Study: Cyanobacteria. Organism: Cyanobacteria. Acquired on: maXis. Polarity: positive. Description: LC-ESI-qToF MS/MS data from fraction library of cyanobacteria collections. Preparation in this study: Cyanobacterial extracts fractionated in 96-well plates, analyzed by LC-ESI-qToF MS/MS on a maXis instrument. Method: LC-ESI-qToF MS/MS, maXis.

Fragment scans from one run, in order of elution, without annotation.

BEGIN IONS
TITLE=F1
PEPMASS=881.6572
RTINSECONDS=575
116.0475 11
172.1161 27
226.9491 16
264.9314 7
270.9749 8
288.0240 7
326.1622 7
471.1055 84
471.7788 10
472.1075 52
473.1030 100
474.1040 29
475.0998 17
525.3940 7
END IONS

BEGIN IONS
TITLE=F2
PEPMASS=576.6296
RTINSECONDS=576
144.0750 45
154.1635 46
157.0822 42
255.1117 44
265.1617 50
313.1900 42
358.7640 47
506.8678 44
508.2035 48
519.2742 42
573.9178 72
574.2716 72
574.4012 100
574.9067 50
END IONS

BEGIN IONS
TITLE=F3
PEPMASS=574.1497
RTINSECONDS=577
129.9937 62
133.0839 75
147.0780 52
177.1112 54
226.9549 100
312.9330 54
334.1918 54
371.1516 52
436.8593 59
438.8534 54
564.9060 55
566.4012 61
571.9405 60
572.3940 76
END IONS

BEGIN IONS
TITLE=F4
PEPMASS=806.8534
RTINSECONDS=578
158.9634 20
189.1305 17
226.9506 18
243.0801 18
469.9286 18
497.3091 100
498.3080 26
549.2681 19
550.2921 25
625.4341 19
802.5547 24
803.4750 14
803.5463 13
804.4882 17
END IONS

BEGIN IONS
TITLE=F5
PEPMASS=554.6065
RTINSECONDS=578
187.1003 59
188.1004 44
207.0931 46
232.1238 58
262.8445 42
289.0898 47
303.1290 42
417.7336 51
424.8268 53
546.4623 47
551.3521 100
551.8830 42
552.3475 64
552.8948 83
END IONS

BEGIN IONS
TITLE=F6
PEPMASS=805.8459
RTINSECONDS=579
215.1443 34
291.1917 34
331.1858 40
362.9304 37
497.3118 100
498.3223 38
499.3115 49
507.3993 33
549.2551 94
550.2799 40
625.4011 50
788.8008 32
801.5435 48
803.4901 45
END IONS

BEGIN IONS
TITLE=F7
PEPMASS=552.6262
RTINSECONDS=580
133.0885 62
177.1087 60
264.8878 67
265.9748 53
274.1770 86
292.2009 52
380.2724 59
417.2388 60
417.2835 60
489.0986 59
543.3688 66
543.8870 60
550.6287 100
552.6306 71
END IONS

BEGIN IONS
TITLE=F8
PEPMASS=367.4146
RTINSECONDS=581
147.1174 78
252.8713 64
297.0879 54
301.1447 58
329.2293 49
365.1248 43
365.1852 100
END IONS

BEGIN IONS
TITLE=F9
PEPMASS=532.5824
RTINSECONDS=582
124.0789 69
173.0805 57
221.1413 76
333.1247 53
362.9222 58
395.2172 56
471.3967 59
520.6872 58
521.3629 100
521.8676 66
522.3683 58
529.8021 58
529.8818 88
530.4001 85
END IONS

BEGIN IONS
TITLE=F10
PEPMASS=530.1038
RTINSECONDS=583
127.1472 44
135.0025 36
150.1296 45
222.0683 49
232.1299 38
249.1546 46
276.1469 38
443.3220 42
521.3412 42
521.3752 50
522.3668 100
527.2965 82
527.3896 83
528.3963 48
END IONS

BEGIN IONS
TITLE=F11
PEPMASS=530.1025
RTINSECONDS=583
186.0896 94
283.2575 89
298.1688 82
339.6823 79
342.6847 73
358.2791 86
395.2304 79
397.2292 74
432.3526 74
446.2804 73
508.2730 86
517.3378 89
521.9094 100
527.3849 89
END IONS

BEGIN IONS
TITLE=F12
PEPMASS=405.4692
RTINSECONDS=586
131.0692 44
135.1180 37
172.1122 67
175.1280 38
178.0654 52
217.1913 42
236.1604 48
329.2627 41
345.2789 53
359.2471 43
367.2708 48
403.2548 100
403.2828 42
403.3147 38
END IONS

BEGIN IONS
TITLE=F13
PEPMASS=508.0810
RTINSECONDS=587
133.0836 65
210.1189 72
222.0859 74
227.1190 52
243.9405 55
254.1361 55
314.2340 60
425.9594 54
438.9547 63
477.3545 68
483.1315 55
492.5530 95
499.3512 100
499.8506 62
END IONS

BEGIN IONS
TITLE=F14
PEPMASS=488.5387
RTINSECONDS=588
240.2656 50
288.9203 49
314.2548 52
329.2823 53
336.7505 53
351.1139 63
368.8162 51
434.3726 52
454.7800 58
477.3339 92
485.2798 100
485.3837 52
485.7983 50
486.3274 72
END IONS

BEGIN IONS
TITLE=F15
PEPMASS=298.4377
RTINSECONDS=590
133.0854 76
136.1811 83
151.0274 80
165.0530 91
189.1655 76
207.1730 69
240.2373 100
256.0817 83
257.2472 69
283.1724 81
END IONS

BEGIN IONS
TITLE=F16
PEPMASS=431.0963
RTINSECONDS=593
123.1142 11
149.0633 13
158.9641 16
226.9502 100
227.9529 12
231.0815 10
238.1791 9
294.9330 16
296.8809 11
315.2499 9
362.9350 18
371.2386 8
411.3518 10
429.3172 12
END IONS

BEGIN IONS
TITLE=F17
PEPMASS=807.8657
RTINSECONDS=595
185.0389 30
301.0888 43
315.1060 38
373.1096 47
385.1835 43
497.3068 100
569.3335 44
583.3442 45
588.3049 32
597.3541 30
669.4203 31
672.4112 31
789.5070 36
790.5173 41
END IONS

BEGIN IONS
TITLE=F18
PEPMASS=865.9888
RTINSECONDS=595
172.1127 27
200.9543 33
216.9214 26
226.9487 100
293.0502 30
300.9878 25
471.1066 34
567.2776 31
600.5529 26
658.4935 28
665.8658 26
808.5090 25
835.6615 27
845.4444 27
END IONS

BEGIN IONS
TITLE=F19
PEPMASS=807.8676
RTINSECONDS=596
185.0418 54
226.9493 40
301.0872 67
373.1082 57
385.1819 38
497.3088 93
498.3092 47
569.3271 100
588.3145 50
640.4102 57
669.4182 73
672.4031 44
789.5087 37
790.5098 52
END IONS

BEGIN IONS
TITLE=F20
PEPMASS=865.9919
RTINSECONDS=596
226.9499 100
294.9219 36
362.9157 57
367.0511 37
391.1429 38
424.2379 35
430.9107 57
447.9025 62
471.0966 57
473.1399 40
474.3438 40
617.8555 37
678.7757 38
725.4246 36
END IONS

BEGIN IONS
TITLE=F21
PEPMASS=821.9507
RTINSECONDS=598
128.9515 45
226.9544 100
243.9321 37
269.0881 49
313.2691 42
393.8854 39
424.1794 42
430.9083 40
504.8600 43
513.3579 44
665.6102 38
688.8098 38
755.1290 42
817.6263 38
END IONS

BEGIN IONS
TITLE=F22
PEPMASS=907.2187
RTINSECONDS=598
158.9685 35
211.2144 29
226.9502 100
335.2514 29
362.9285 59
365.8658 31
566.8773 42
631.3391 59
632.3379 33
702.8596 38
896.1123 35
903.5618 34
903.5875 40
904.5883 39
END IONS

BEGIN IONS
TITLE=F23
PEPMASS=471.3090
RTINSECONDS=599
116.0526 47
119.0805 21
134.9988 26
153.1267 28
172.1125 100
174.1115 23
265.9650 32
286.0361 26
430.2778 23
458.4281 31
468.2952 25
468.7992 25
469.2584 42
469.2886 70
END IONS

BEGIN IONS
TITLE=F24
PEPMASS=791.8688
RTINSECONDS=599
165.0494 30
174.9315 33
188.9947 36
226.9529 46
272.8970 28
293.1708 28
317.2111 28
362.9170 42
485.1231 34
497.3068 100
498.3124 99
535.2938 75
788.8973 28
789.5702 39
END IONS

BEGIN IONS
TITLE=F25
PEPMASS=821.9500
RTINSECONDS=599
107.9674 73
133.9790 79
242.9293 90
243.0130 66
283.2578 68
359.9794 100
362.9449 77
432.9231 90
448.8767 79
481.8814 66
651.9398 74
699.4816 66
738.5780 74
818.0242 74
END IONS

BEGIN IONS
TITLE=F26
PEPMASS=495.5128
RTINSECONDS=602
134.0642 43
226.9474 100
311.0931 47
352.9029 44
362.9142 45
362.9489 42
368.8018 42
372.1718 57
430.9055 42
455.1189 65
456.3348 56
476.3379 46
478.4984 46
493.3007 47
END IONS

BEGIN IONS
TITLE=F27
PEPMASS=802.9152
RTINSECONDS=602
226.9490 16
313.2721 25
475.3355 14
497.3082 56
569.3242 15
625.3920 13
639.4048 16
679.4363 17
681.4201 100
682.4250 21
721.4527 37
761.4806 100
762.4836 45
789.5040 16
END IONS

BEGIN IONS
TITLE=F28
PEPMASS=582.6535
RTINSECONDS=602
158.9653 100
173.1494 73
201.1308 64
215.1242 60
226.9482 61
240.2637 69
294.9553 76
379.9538 69
447.8961 64
447.9332 79
469.3078 67
496.2557 68
579.9421 80
580.4473 68
END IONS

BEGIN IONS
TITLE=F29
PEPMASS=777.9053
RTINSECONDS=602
174.9369 58
216.9021 56
226.9519 100
285.2470 70
306.1753 58
310.2690 66
344.8132 59
351.2267 73
385.2385 63
414.2644 58
491.2512 62
569.4417 58
638.3717 58
725.1494 64
END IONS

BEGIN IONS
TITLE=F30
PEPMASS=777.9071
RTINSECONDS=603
135.0011 72
223.1583 85
226.9503 79
235.1593 80
308.2884 80
330.2332 79
337.2726 74
359.2624 77
371.1743 100
386.2549 93
389.8560 85
612.1399 80
644.8420 72
774.5234 79
END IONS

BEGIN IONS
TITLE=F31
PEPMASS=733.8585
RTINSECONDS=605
70.0423 63
158.9668 69
184.8815 69
226.9556 100
313.2701 68
321.2383 75
322.8807 97
362.9189 63
420.2990 65
430.9089 69
563.3517 68
610.9635 70
698.4762 70
731.4141 76
END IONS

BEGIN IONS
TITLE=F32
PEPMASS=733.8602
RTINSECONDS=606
129.9860 38
165.1261 40
173.0786 41
226.9524 100
241.0630 39
263.1292 48
270.9841 49
288.9280 40
300.1372 39
395.3158 41
446.8766 39
667.7467 48
699.4973 48
730.4803 45
END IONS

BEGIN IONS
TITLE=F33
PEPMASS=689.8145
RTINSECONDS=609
150.1258 55
158.9642 54
217.1016 50
226.9510 100
329.2511 50
349.1570 52
400.9018 50
405.9208 57
512.9707 49
547.8495 56
556.8693 61
620.9194 55
686.1029 58
686.9578 50
END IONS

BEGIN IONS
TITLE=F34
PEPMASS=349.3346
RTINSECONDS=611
307.2589 66
347.1773 58
347.2607 100
END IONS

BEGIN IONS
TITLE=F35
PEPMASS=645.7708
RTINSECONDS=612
252.1348 67
270.9939 72
303.1642 60
327.1996 80
333.2845 61
363.9195 76
444.8138 59
471.1011 61
493.0074 63
576.1312 69
642.5250 64
642.9336 100
643.5397 61
643.9328 84
END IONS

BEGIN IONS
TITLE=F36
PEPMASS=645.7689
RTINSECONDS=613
226.9500 75
242.9292 100
270.9710 75
273.1434 70
294.9585 79
443.8996 70
472.0959 94
473.1020 96
485.0222 68
498.9137 82
566.8994 72
607.2126 68
643.3928 71
644.1263 67
END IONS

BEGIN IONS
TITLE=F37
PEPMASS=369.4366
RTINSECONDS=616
143.1153 65
158.9641 69
163.0284 75
185.8864 63
232.9795 64
242.9288 53
265.1788 60
283.2743 59
297.1969 64
324.3263 53
329.2479 100
334.0799 72
354.3312 75
367.1936 99
END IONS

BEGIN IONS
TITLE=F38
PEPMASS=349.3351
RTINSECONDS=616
133.1027 99
137.1290 54
147.1226 92
158.0649 54
165.1693 57
171.1156 49
175.1312 49
214.9632 62
244.8957 50
281.2617 70
287.2380 70
289.2895 54
305.2461 100
330.2869 70
END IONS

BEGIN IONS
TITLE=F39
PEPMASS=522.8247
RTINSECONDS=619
108.0828 67
129.9854 88
148.0722 71
177.1138 68
184.8899 66
198.0744 70
198.9967 70
240.2657 67
241.0620 66
270.3141 100
429.2696 70
520.5674 99
520.8157 67
521.2004 93
END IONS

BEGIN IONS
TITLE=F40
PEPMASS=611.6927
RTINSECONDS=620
158.9685 44
200.9546 49
226.9535 67
253.0693 58
270.9799 56
283.3130 45
369.2046 49
429.2853 82
475.1284 46
478.0124 55
493.1461 53
494.3397 61
576.3935 46
609.3925 100
END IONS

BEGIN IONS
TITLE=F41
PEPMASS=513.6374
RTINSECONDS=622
223.0112 62
226.9521 62
306.7860 73
306.8918 64
382.2075 75
470.9523 73
471.1051 100
472.1144 81
473.1067 97
475.1020 73
484.3707 78
510.5699 74
511.5674 97
511.8045 65
END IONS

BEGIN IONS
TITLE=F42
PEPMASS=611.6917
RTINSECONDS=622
135.0002 48
200.9527 48
226.9462 46
270.9922 49
285.0198 57
311.9265 45
313.1470 53
330.2347 54
388.8524 53
404.9159 100
506.5609 46
576.3885 54
608.9257 98
609.3972 58
END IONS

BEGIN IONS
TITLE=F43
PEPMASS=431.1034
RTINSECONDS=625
158.9639 31
184.8888 10
220.9868 9
226.9517 100
239.0825 9
365.1141 10
373.2180 9
415.2498 14
428.3057 14
429.1621 9
429.2441 14
429.2779 10
429.3159 17
429.3676 19
END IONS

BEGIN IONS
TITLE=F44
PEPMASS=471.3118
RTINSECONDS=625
116.0558 13
172.1147 31
173.1117 20
197.9729 10
265.9040 11
281.8181 12
290.0299 14
329.1296 12
405.0605 10
427.2570 12
436.2842 11
468.5078 11
469.2881 20
469.3886 100
END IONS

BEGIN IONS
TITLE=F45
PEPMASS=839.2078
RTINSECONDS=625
158.9710 11
226.9533 100
294.9466 11
325.0558 11
362.9177 16
400.1861 10
430.9048 14
498.9028 14
566.8835 16
634.8768 16
702.8654 22
705.9699 11
835.5015 14
837.5670 18
END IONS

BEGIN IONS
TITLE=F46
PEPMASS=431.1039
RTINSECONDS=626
129.0908 7
151.1454 7
158.9621 9
160.9665 9
226.9513 100
237.0779 8
239.0856 7
293.1997 7
311.2956 16
349.1804 9
428.2866 10
429.1982 7
429.2588 8
429.3202 16
END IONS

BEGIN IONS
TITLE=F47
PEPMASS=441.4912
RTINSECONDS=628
226.9522 40
229.0682 37
238.9037 40
256.0655 31
273.1250 37
275.1093 35
315.1639 48
329.1290 41
359.2108 42
371.1710 100
373.1636 34
402.0862 31
420.1576 41
439.2838 73
END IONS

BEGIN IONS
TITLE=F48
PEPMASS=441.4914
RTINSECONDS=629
172.1202 42
184.8879 38
226.9498 81
303.1265 38
315.1537 92
329.1822 44
371.1623 60
372.2407 43
390.1389 52
406.2167 40
429.0361 50
439.2855 100
439.3295 38
439.7842 43
END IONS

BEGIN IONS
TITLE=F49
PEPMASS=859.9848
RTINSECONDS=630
135.0043 5
176.0630 5
214.1775 5
226.9493 16
232.1886 6
315.1573 7
316.1810 5
441.2954 100
442.2970 14
443.3001 6
472.0955 6
486.2975 5
524.8157 5
793.5525 10
END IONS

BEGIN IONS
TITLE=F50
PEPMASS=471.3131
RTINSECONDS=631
116.0515 50
172.1162 100
173.1213 21
174.1122 22
233.1779 19
269.9571 18
305.1595 18
337.1348 25
427.2796 46
428.2931 34
467.2919 19
468.2558 20
469.2885 36
469.3845 36
END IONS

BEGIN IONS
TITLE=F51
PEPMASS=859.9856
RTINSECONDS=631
226.9529 9
313.2726 4
315.1534 6
421.5154 4
430.9117 7
437.2010 4
439.2992 6
441.2964 100
442.2991 28
443.2985 16
455.2763 4
522.5969 6
592.8267 4
793.5220 4
END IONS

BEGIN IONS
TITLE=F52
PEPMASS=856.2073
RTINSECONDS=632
103.0539 3
226.9501 10
243.9407 4
315.1629 5
419.3079 4
430.9074 3
441.2975 100
441.4825 3
442.3000 23
446.9124 4
465.2393 3
583.8749 4
719.8524 3
853.6124 3
END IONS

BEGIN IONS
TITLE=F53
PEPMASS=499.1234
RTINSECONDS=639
72.0760 10
158.9646 26
226.9507 100
241.0824 10
294.9378 11
320.8720 10
362.9256 17
430.2738 9
441.2884 11
455.1313 11
455.3145 9
496.5450 10
497.3046 9
497.4261 10
END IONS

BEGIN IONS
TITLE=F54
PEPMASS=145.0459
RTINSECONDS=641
103.9543 91
104.9603 8
105.9527 45
121.9650 50
122.9702 8
123.9631 54
131.9614 100
132.9606 5
133.0904 14
133.9582 34
END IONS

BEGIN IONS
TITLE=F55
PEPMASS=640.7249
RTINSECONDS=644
150.0125 20
226.9537 21
243.1727 24
283.2626 100
301.9095 26
311.2888 24
362.9121 25
441.2915 30
504.9431 25
526.3730 20
606.3903 21
632.4493 29
638.4224 29
638.6042 23
END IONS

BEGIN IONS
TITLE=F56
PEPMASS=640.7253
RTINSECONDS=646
130.1575 50
158.9583 69
226.9519 66
272.1988 43
283.2616 100
284.2696 49
347.2273 42
441.3016 56
474.3076 50
569.3123 43
629.9613 72
637.9891 44
638.2032 45
638.6285 44
END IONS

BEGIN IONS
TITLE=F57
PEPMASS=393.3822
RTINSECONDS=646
106.0649 44
158.9613 100
223.0647 61
226.9504 59
331.1826 55
333.1298 50
333.2823 56
345.2357 45
351.1682 49
352.2018 51
378.3317 55
391.1915 83
391.2547 57
391.2819 46
END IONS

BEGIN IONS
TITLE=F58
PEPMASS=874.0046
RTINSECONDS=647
158.9620 9
226.9500 33
243.9432 9
362.9219 11
438.4992 10
441.2970 100
442.3047 18
455.3112 72
456.3154 14
457.2704 20
457.3235 14
458.2701 12
533.2524 11
871.5687 18
END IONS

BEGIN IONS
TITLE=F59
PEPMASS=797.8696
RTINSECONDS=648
226.9512 61
336.2558 40
381.3050 34
401.9382 27
430.9086 31
441.2936 34
442.3034 37
498.8958 23
519.2933 100
520.2938 42
727.4599 24
728.4641 31
794.5344 27
795.5546 26
END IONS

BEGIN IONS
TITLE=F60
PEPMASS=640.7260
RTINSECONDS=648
216.9236 97
256.9575 44
272.1950 38
283.2614 100
285.2680 41
303.0059 39
311.2964 53
312.2948 71
437.8790 48
507.1334 47
559.5714 38
570.3343 50
605.3803 38
638.3832 42
END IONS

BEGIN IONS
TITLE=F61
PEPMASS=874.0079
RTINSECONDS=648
167.0066 8
172.8522 8
226.9492 19
243.9352 8
265.9619 8
270.9852 8
441.2971 100
442.2974 28
455.3123 58
456.3136 25
458.2791 9
471.0971 9
533.2581 15
871.5836 9
END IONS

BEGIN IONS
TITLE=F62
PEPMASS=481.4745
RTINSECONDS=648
107.9706 6
136.1165 5
226.9500 8
254.2874 6
315.1517 5
337.1356 5
345.9008 5
407.2045 5
441.2950 100
442.3038 24
443.3010 6
444.3194 6
459.3072 5
479.3693 8
END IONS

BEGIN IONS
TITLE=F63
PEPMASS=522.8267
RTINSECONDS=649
105.0715 100
115.1120 73
138.1085 73
150.1279 84
162.9463 73
173.0801 70
217.1965 71
271.3165 71
317.9073 79
441.3020 73
455.3101 80
456.3143 87
488.8384 86
521.2614 73
END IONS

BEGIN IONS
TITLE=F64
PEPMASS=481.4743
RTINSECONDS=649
107.9630 3
141.1624 3
179.1819 4
275.8908 4
293.1712 3
295.1376 3
441.2980 100
441.9831 3
442.3031 16
443.3040 5
450.4430 3
474.3174 3
478.3846 3
479.2511 5
END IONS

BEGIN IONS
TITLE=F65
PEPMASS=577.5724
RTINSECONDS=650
435.2568 12
441.2976 9
442.2995 8
447.2158 17
448.2198 7
461.2445 10
462.2398 9
507.2742 34
508.2781 15
534.2573 7
535.2698 100
536.2747 67
537.2744 19
575.3778 16
END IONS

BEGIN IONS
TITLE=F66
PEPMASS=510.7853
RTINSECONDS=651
128.9572 18
133.1019 16
158.9657 18
242.9223 22
257.2638 17
441.2926 100
442.2965 35
443.3068 17
471.1103 21
473.1006 23
492.5410 17
493.5614 21
507.3068 16
508.5475 76
END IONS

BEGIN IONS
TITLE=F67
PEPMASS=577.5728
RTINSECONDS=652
226.9522 3
419.2293 3
435.2516 7
441.2965 9
447.2154 5
461.2324 5
506.2224 3
507.2749 23
508.2755 9
534.2645 3
535.2696 100
536.2712 51
537.2754 10
575.3773 5
END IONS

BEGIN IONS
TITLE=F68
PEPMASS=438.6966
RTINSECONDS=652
157.1244 55
171.0074 53
242.2852 44
264.0631 44
288.1308 43
300.9605 82
310.1078 55
315.1498 74
367.3091 39
371.1597 100
372.1676 75
372.2482 44
391.8540 43
411.3614 45
END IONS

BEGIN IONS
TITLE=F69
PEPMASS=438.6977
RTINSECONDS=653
144.9478 39
162.0529 46
214.2557 40
216.9260 44
218.9261 38
239.1613 43
268.2925 42
273.0978 39
301.1689 49
357.1499 40
371.1713 100
377.3208 50
389.1765 50
394.8726 39
END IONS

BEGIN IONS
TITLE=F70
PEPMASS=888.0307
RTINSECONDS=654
164.9224 9
226.9503 32
242.9205 8
294.9533 8
362.9228 11
420.8906 11
455.3123 100
456.3183 45
457.2676 8
457.3156 15
471.2858 10
583.9114 9
820.5551 8
885.5935 9
END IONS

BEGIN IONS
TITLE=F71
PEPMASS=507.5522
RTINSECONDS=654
142.0663 29
143.9268 21
242.8615 21
244.1282 25
282.3170 39
298.3203 22
438.1916 24
438.2512 41
439.1488 36
441.2923 100
442.2965 65
473.2242 21
499.3707 21
505.2734 24
END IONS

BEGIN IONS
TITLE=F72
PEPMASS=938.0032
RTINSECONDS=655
197.1584 23
226.9510 100
265.9622 24
362.9246 40
430.9192 24
442.2990 23
455.3065 54
522.5884 35
522.5968 27
566.8945 25
659.3619 49
660.3607 24
681.3429 39
682.3456 42
END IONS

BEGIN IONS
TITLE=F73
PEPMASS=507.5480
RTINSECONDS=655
184.8823 27
254.2816 30
256.2681 27
282.3177 41
304.9753 21
310.3459 19
354.3878 19
381.3427 18
436.8638 20
437.2408 30
439.1386 22
441.2968 100
442.2995 18
505.3385 47
END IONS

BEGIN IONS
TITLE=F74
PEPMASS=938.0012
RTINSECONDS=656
226.9498 61
430.9073 36
439.5169 30
441.2975 30
456.3013 33
510.5579 47
522.5892 34
636.8795 31
659.3577 100
660.3640 35
665.8643 29
681.3471 49
682.3502 43
873.0192 29
END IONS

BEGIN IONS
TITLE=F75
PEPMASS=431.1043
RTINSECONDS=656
122.0282 9
125.0956 6
141.1616 9
149.0225 10
158.9642 10
184.8915 7
226.9501 100
294.9384 12
311.2909 10
313.3077 6
321.1388 6
362.9167 6
428.2944 7
429.3143 14
END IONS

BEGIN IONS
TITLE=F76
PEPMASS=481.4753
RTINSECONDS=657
141.1666 5
149.0231 10
158.9602 6
226.9494 6
231.1982 5
268.2925 5
277.9114 7
327.2213 5
351.1444 7
441.2977 100
442.3013 15
443.1616 6
463.1208 5
479.2984 5
END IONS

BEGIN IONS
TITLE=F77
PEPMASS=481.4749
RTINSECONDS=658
159.9703 9
226.9586 7
227.9577 9
261.1294 7
279.2343 8
348.8109 10
363.0283 9
371.1552 8
441.2977 100
442.3013 27
443.2978 18
462.7572 7
478.2863 7
479.7780 7
END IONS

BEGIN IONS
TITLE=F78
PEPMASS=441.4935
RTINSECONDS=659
127.1445 3
157.1394 3
165.0860 3
226.9539 4
307.9115 3
315.1608 7
317.0873 3
371.1606 3
394.2009 3
399.2654 3
401.2157 3
438.5032 100
439.2831 9
439.5063 57
END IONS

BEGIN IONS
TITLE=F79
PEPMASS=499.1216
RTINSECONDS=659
158.9626 23
217.1019 10
226.9500 88
227.9520 14
362.9254 22
363.9290 13
455.3115 100
456.3190 31
457.3206 13
458.3338 14
496.2812 16
496.5460 17
497.3052 25
497.5482 16
END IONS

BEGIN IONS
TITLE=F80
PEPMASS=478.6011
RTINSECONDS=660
184.8825 19
229.1970 23
275.9989 19
307.1963 20
312.0928 28
337.1540 24
342.0221 20
414.2517 21
433.3284 35
441.2964 100
442.2958 24
475.2906 21
475.8110 22
475.9593 23
END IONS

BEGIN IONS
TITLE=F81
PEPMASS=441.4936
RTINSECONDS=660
240.1589 3
242.2866 3
265.9607 4
287.1788 3
362.2282 3
371.1588 4
377.2005 3
389.0307 3
437.7122 3
438.5019 100
439.2320 3
439.2953 4
439.3546 4
439.5056 53
END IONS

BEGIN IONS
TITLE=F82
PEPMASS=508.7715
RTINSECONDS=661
226.9491 65
230.1101 38
256.2674 50
282.3153 40
284.2986 45
326.3361 40
371.1665 40
441.2976 100
442.2975 57
479.2629 40
492.5470 49
506.1642 40
506.2000 42
507.0642 36
END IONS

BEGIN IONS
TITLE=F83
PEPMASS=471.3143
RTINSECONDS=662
116.0535 44
147.9983 28
158.9649 28
172.1166 100
173.1149 27
225.8893 26
265.9660 37
268.0240 29
347.1734 27
386.1830 28
395.1606 27
468.3615 27
469.2710 58
469.3806 40
END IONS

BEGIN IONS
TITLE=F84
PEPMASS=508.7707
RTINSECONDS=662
107.9640 23
169.2011 24
226.9677 26
256.2726 42
282.3172 25
284.2936 26
285.3172 27
353.0627 22
371.1607 30
440.1964 27
441.2905 100
442.2961 57
467.7987 23
492.5425 24
END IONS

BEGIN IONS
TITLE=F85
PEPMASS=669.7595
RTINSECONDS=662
122.0961 21
150.1279 24
226.9511 60
243.9436 33
265.9655 21
283.2594 53
311.2922 89
312.2934 38
417.3178 25
455.3052 33
603.4556 22
667.3989 100
667.4865 30
667.6277 27
END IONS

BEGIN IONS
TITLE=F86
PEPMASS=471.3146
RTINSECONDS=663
155.0710 27
158.9611 25
172.1170 100
226.9496 27
265.9619 67
272.0760 25
286.0346 26
315.1449 25
403.1983 26
468.4218 24
469.2464 32
469.2918 70
469.3255 34
469.3808 26
END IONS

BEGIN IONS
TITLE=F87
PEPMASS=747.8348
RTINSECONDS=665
226.9483 19
285.2372 9
336.2621 10
362.9322 15
404.9140 10
469.2752 58
470.2858 29
519.2902 31
520.2982 20
542.9326 9
709.3810 100
710.3843 45
711.3784 34
712.3924 16
END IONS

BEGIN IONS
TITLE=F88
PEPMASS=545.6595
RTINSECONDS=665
134.9995 100
216.8936 44
243.9384 68
252.1225 40
270.9812 56
311.9215 43
342.7027 51
417.3711 55
441.3120 45
481.2507 56
487.3110 51
503.3128 47
542.5326 45
543.2858 43
END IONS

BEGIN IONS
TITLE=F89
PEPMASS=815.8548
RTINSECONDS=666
185.0382 5
203.0561 5
226.9532 8
266.9678 5
455.3167 8
469.2811 14
470.2768 11
519.2918 13
520.2962 5
747.1027 4
747.5018 100
748.5058 45
749.5132 8
769.4741 8
END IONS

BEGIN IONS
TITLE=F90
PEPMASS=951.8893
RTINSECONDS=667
158.9595 16
207.1518 11
226.9493 45
243.9397 17
259.0712 15
441.2936 27
469.2726 12
519.2915 18
747.5032 100
748.5025 31
749.5049 16
750.4967 13
905.4582 18
907.4874 11
END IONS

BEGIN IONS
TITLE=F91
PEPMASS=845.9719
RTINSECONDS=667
184.8932 45
226.9508 100
261.1196 40
284.0622 43
337.0654 43
371.2432 41
428.2803 43
438.5120 46
455.3127 54
456.8738 55
559.2406 45
573.8471 55
642.8713 42
842.5800 44
END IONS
